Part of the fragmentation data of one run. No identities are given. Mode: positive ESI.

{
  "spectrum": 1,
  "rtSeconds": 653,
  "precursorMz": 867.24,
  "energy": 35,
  "mz_array": [705.2659,782.7579,714.5051,646.5486],
  "intensity_array": [100,5,4,3]
}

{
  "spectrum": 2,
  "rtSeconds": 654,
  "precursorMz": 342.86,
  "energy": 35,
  "mz_array": [274.7871,324.1343,258.8013,325.2437,206.8814,296.2502,190.7735],
  "intensity_array": [100,97,94,11,10,3,3]
}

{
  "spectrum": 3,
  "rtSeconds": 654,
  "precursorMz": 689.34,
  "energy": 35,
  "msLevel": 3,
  "mz_array": [629.2901,527.2855,599.3026,509.3458,569.2841,671.3452,365.1740,467.2302,437.2646,347.1256],
  "intensity_array": [100,96,38,18,15,12,12,7,3,3]
}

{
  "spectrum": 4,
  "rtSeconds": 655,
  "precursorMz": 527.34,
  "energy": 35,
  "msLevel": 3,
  "mz_array": [365.2034,467.2686,437.1508,305.3792,407.1768,509.0217,275.2645,239.4678,347.4753],
  "intensity_array": [100,55,35,20,8,7,6,6,3]
}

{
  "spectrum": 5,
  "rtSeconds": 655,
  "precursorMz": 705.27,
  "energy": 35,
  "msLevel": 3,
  "mz_array": [543.1820,645.3784,435.6145,525.0248,223.7355],
  "intensity_array": [100,44,29,17,12]
}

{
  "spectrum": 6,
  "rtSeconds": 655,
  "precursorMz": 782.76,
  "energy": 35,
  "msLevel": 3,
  "mz_array": [698.6558,494.4610,714.9105,510.8297,410.7516,546.6802,614.4319,630.3253,646.7565,562.3140,478.8412,463.4132,260.8654,394.9512,736.6176],
  "intensity_array": [100,92,80,42,37,36,31,28,26,17,13,11,10,8,5]
}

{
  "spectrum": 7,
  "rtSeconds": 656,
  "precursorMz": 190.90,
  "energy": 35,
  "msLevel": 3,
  "mz_array": [122.7577],
  "intensity_array": [100]
}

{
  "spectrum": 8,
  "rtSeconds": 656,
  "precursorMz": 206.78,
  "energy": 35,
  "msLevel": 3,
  "mz_array": [122.8752],
  "intensity_array": [100]
}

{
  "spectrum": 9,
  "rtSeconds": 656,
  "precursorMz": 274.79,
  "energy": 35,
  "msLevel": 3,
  "mz_array": [190.8702,206.8782,122.8418],
  "intensity_array": [100,62,12]
}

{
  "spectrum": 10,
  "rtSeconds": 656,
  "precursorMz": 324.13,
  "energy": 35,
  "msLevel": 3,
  "mz_array": [296.0985,252.1546,240.2038,306.4415,208.1292],
  "intensity_array": [100,65,10,5,3]
}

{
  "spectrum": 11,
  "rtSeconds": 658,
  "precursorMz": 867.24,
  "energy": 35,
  "mz_array": [705.3394],
  "intensity_array": [100]
}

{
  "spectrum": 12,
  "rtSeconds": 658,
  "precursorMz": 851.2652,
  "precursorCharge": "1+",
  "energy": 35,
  "mz_array": [689.3300,766.6840,671.4688],
  "intensity_array": [100,3,2]
}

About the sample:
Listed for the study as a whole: food metagenome, blank sample
Acquired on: LTQ-FT (Thermo Fisher Scientific)
Run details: food: Tofu; organism: food metagenome
Project: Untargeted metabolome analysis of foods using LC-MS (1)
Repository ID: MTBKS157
